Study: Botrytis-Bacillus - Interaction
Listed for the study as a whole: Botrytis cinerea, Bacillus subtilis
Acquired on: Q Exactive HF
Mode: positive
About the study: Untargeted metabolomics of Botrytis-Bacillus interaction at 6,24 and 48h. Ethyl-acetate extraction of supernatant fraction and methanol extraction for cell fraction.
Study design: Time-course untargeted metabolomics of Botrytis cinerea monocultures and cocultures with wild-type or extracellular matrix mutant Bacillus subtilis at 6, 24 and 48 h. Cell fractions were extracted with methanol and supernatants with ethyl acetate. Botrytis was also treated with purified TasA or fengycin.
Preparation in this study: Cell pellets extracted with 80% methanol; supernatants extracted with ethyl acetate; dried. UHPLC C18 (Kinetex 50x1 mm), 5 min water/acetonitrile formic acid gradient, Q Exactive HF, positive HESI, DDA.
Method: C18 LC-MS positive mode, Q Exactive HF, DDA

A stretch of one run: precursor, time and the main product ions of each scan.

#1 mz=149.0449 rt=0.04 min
{65.0393, 1361} {73.0473, 3215} {75.0268, 2866} {79.9497, 1143} {91.0578, 9999} {93.0375, 4748} {93.0697, 792} {115.9702, 3112} {116.9665, 1202} {121.0286, 3989} {121.0384, 882} {138.9863, 835} {149.0444, 5400}

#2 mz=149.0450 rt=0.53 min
{52.9348, 924} {73.0474, 4133} {75.0267, 3775} {84.0453, 1660} {85.0482, 4377} {91.0578, 9999} {93.0372, 5513} {121.0290, 5208} {149.0442, 5948}

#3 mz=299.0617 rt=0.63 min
{61.0112, 521} {73.0472, 474} {82.8865, 293} {91.0577, 738} {136.0618, 5644} {137.0666, 3152} {204.2564, 319} {266.9980, 446} {268.9980, 383} {281.0525, 348} {283.0301, 1900} {285.0276, 838} {299.0617, 9999}

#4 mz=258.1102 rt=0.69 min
{86.0967, 1258} {104.1073, 9999} {124.9997, 1465} {184.0734, 922} {258.1096, 1064}

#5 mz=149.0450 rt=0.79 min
{65.0392, 1044} {73.0474, 4284} {75.0266, 1855} {91.0579, 9999} {93.0372, 5268} {95.0707, 845} {115.9706, 2052} {116.9654, 1111} {121.0287, 3808} {149.0447, 5219}

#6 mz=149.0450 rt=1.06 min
{65.0392, 2051} {73.0473, 3786} {75.0266, 2607} {79.9490, 942} {91.0578, 9999} {93.0373, 4393} {115.9704, 2176} {116.9661, 1632} {121.0288, 7212} {121.0391, 1418} {126.0358, 874} {149.0443, 5253}

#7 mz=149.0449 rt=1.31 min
{65.0391, 1429} {73.0473, 6246} {75.0267, 4001} {91.0579, 9999} {93.0374, 4640} {107.9753, 963} {115.9701, 3016} {121.0288, 6812} {121.0379, 1664} {138.9855, 1331} {149.0445, 5355}

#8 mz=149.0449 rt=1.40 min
{73.0475, 4014} {75.0268, 2657} {91.0579, 9999} {93.0374, 3604} {115.9710, 1630} {121.0289, 3559} {131.0326, 1064} {138.9866, 1118} {149.0445, 5309}

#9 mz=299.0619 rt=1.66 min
{53.9604, 302} {90.0864, 383} {91.0577, 821} {105.9321, 324} {222.7733, 1084} {281.0509, 569} {283.0294, 1970} {285.0285, 906} {299.0616, 9999}

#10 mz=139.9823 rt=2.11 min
{80.9456, 2856} {98.9562, 638} {116.9663, 9999} {139.9822, 5229}

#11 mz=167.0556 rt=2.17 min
{142.9308, 2346} {147.8696, 2300} {167.0553, 9999}

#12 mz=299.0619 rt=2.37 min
{137.8410, 460} {217.9195, 4277} {225.0449, 544} {267.0016, 654} {283.0304, 1852} {285.0276, 1224} {299.0619, 9999}

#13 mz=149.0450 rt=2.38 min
{73.0472, 3568} {75.0266, 3070} {91.0579, 9999} {93.0373, 5045} {115.9698, 2225} {121.0285, 4186} {138.9860, 1393} {149.0447, 5733}

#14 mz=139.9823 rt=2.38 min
{80.9456, 2697} {98.9559, 629} {116.9662, 9999} {139.9821, 5497}

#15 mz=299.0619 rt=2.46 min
{86.0967, 592} {91.0579, 648} {127.0681, 505} {131.0291, 491} {281.0514, 618} {283.0294, 1326} {285.0270, 750} {299.0618, 9999}

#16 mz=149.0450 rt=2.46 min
{65.0391, 1018} {73.0471, 2607} {75.0267, 2477} {91.0579, 9999} {93.0369, 3481} {115.9703, 1637} {116.9660, 1332} {121.0286, 3363} {121.0392, 909} {137.9889, 756} {138.9863, 883} {149.0449, 4714}

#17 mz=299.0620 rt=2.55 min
{222.7996, 1446} {283.0308, 1593} {285.0293, 884} {294.2013, 573} {299.0620, 9999}

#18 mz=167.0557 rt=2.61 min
{107.0863, 7617} {120.8414, 4159} {167.0558, 9999}

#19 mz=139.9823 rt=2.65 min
{74.0971, 723} {80.9456, 2073} {98.9561, 942} {116.9663, 9999} {139.9823, 4794}

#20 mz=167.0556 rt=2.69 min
{65.9143, 2249} {107.0857, 5018} {121.1012, 3064} {143.9771, 2132} {167.0557, 9999}

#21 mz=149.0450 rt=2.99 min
{71.9982, 1044} {73.0473, 3605} {75.0264, 2289} {91.0579, 9999} {93.0374, 5146} {101.1061, 1160} {115.9700, 2218} {121.0287, 4259} {121.0394, 1821} {138.9866, 1089} {149.0447, 5929}

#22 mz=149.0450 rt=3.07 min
{57.0409, 1071} {73.0474, 4159} {73.9587, 1002} {75.0267, 2011} {91.0579, 9999} {93.0369, 4358} {104.9451, 886} {115.9703, 1411} {116.9662, 1545} {121.0284, 5042} {149.0448, 5861}

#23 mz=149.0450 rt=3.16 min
{65.0391, 1289} {73.0475, 4093} {75.0267, 3078} {91.0580, 9999} {93.0371, 5471} {115.9700, 2880} {119.1146, 953} {121.0285, 4400} {149.0445, 6201}

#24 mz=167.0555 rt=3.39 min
{51.9787, 4079} {84.9601, 6853} {122.0801, 4921} {167.0558, 9999}

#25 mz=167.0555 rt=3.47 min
{99.8619, 3452} {121.1008, 4553} {132.0648, 3973} {167.0558, 9999}

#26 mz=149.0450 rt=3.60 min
{65.0393, 1284} {73.0474, 5920} {75.0267, 2850} {91.0580, 9999} {93.0370, 4375} {115.9697, 1221} {121.0286, 5085} {121.0390, 1066} {143.0425, 1116} {149.0451, 3791}

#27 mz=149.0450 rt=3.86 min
{65.0392, 1944} {73.0474, 3960} {74.0645, 832} {75.0266, 2746} {91.0578, 9999} {93.0368, 3499} {96.0857, 852} {111.0438, 1099} {121.0283, 3861} {149.0449, 3684}

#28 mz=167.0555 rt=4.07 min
{56.9806, 2568} {81.0706, 2880} {84.9605, 3670} {121.1018, 3783} {149.0234, 9999} {167.0550, 6145}

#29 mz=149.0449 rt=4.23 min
{65.0392, 2446} {73.0472, 4885} {75.0266, 3094} {91.0578, 9999} {93.0375, 5762} {111.0436, 1330} {115.9698, 1543} {121.0285, 8821} {121.0379, 2057} {149.0445, 6449}

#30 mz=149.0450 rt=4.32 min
{65.0393, 1421} {73.0473, 4624} {75.0266, 2524} {91.0578, 9999} {93.0370, 4109} {121.0291, 7036} {121.0380, 1593} {142.9824, 976} {149.0443, 5283}

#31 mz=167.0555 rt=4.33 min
{139.1213, 3074} {167.0551, 9999}

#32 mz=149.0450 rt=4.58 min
{65.0392, 3508} {73.0472, 2495} {75.0268, 1785} {77.0706, 860} {91.0580, 7823} {93.0367, 3156} {121.0288, 9999} {121.0388, 1470} {149.0444, 4677}

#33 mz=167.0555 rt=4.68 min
{97.0646, 6511} {107.0858, 9999} {122.0459, 4951} {154.1967, 5038} {167.0560, 9970}

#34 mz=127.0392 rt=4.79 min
{53.0390, 553} {55.0185, 1248} {71.0495, 1092} {81.0339, 583} {86.0967, 519} {99.0444, 750} {109.0279, 538} {127.0391, 9999}

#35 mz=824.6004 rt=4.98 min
{74.0970, 8261} {91.0151, 346} {96.0299, 365} {175.1527, 322} {365.7110, 446} {376.2594, 9999} {449.3475, 2291}

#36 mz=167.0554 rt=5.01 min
{51.0194, 4501} {107.0858, 8105} {167.0555, 9999}

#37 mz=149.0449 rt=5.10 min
{65.0393, 1462} {73.0474, 3862} {75.0266, 2538} {91.0578, 9999} {93.0373, 5261} {121.0289, 7884} {121.0378, 1825} {138.1690, 1199} {149.0455, 5532}

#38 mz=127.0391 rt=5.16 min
{53.0393, 860} {54.0199, 338} {55.0184, 1048} {71.0496, 1244} {81.0338, 729} {86.0966, 632} {99.0444, 840} {102.8681, 400} {109.0288, 802} {127.0392, 9999}

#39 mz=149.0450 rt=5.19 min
{65.0392, 2338} {73.0474, 4132} {75.0267, 1919} {91.0578, 9999} {93.0368, 5281} {109.0347, 1107} {121.0287, 6995} {121.0386, 1997} {149.0449, 5756}

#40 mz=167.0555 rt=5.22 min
{95.0495, 9999} {107.0856, 3965} {110.0529, 3400} {125.1070, 5583} {167.0546, 7095}

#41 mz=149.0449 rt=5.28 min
{73.0474, 4514} {75.0267, 3101} {91.0580, 9999} {93.0369, 4146} {115.9706, 1483} {121.0284, 5655} {149.0444, 5128}

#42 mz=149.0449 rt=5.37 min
{65.0391, 1488} {73.0473, 2336} {75.0266, 2101} {91.0578, 9999} {93.0370, 3479} {105.0338, 1930} {121.0285, 3797} {121.0392, 1721} {130.8886, 929} {149.0452, 3555}

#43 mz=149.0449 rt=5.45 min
{57.0560, 867} {65.0394, 1159} {73.0475, 4541} {75.0268, 2640} {82.9472, 920} {91.0579, 9999} {93.0369, 3707} {106.9019, 868} {114.0732, 1027} {121.0285, 5899} {121.0381, 1611} {149.0450, 3042}

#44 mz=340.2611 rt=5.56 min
{57.0705, 1084} {74.0971, 9999} {98.9846, 4067} {303.3243, 518}

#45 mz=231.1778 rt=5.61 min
{55.0549, 1621} {65.0062, 1122} {69.0704, 1111} {83.0860, 520} {143.0857, 1831} {166.1920, 460} {231.1776, 9999}

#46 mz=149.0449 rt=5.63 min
{65.0391, 1667} {73.0472, 4167} {75.0266, 2629} {83.0236, 1044} {87.0284, 993} {91.0579, 9999} {93.0365, 3652} {121.0287, 5406} {121.0383, 1326} {134.8604, 934} {135.1727, 1125} {149.0446, 3443}

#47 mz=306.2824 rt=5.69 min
{57.0705, 1180} {74.0970, 9999} {157.1011, 331} {158.1045, 720} {172.1207, 554} {199.1106, 329} {200.1149, 671} {214.1306, 405} {228.1085, 751} {303.3263, 323}

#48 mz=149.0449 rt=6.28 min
{91.0576, 9999} {121.0287, 9018} {141.9125, 6903}

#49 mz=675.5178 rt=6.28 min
{62.0845, 387} {75.0095, 444} {99.8536, 455} {114.0907, 420} {240.1518, 3071} {271.8605, 489} {349.2533, 9999}

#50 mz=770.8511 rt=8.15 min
{90.9771, 6630} {158.9642, 5566} {226.9514, 9999} {294.9393, 391} {303.3413, 391} {362.9262, 1009}

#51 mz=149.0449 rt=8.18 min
{58.0555, 2559} {65.0392, 2215} {73.0473, 3683} {91.0581, 9999} {93.0370, 4305} {121.0287, 5163} {131.8301, 2269} {149.0444, 6342}
